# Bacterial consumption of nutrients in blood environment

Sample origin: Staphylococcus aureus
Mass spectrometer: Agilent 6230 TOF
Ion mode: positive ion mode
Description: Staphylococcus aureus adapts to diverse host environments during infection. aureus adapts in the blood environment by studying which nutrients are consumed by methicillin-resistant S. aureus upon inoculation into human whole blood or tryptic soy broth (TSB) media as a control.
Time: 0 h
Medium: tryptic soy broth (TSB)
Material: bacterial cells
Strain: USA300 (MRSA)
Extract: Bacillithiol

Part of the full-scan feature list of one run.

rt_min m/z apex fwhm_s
3.12 235.149 9.8e3 38
3.12 407.337 9.6e3 87
3.14 421.240 9.2e3 227
3.14 356.298 7.8e3 7
3.16 526.434 2.6e4 322
3.16 174.142 1.0e4 12
3.16 425.215 9.4e3 84
3.17 349.149 3.0e4 50
3.17 539.365 1.4e4 83
3.17 365.173 1.1e4 10
3.17 305.246 7.1e3 7
3.19 753.475 1.3e4 111
3.19 140.076 7.7e3 11
3.19 547.398 7.2e3 37
3.21 355.124 3.0e4 228
3.21 624.342 1.6e4 272
3.21 408.342 1.4e4 92
3.21 280.171 1.3e4 14
3.21 310.206 1.2e4 146
3.21 369.262 1.1e4 37
3.21 527.435 9.1e3 17
3.21 590.448 8.8e3 98
3.21 285.104 8.0e3 26
3.21 296.270 7.2e3 25
3.21 136.065 7.1e3 77
3.22 144.049 1.8e4 5
3.22 293.177 9.4e3 18
3.22 166.103 7.9e3 89
3.24 165.110 8.5e3 5
3.26 393.215 1.3e4 15
3.26 399.193 1.2e4 9
3.26 431.234 7.7e3 7
3.26 763.525 7.3e3 29
3.26 227.183 7.2e3 22
3.27 388.260 1.7e4 45
3.27 322.191 1.6e4 171
3.27 582.416 8.4e3 5
3.27 636.421 7.1e3 58
3.29 581.352 2.6e4 20
3.29 785.505 2.6e4 10
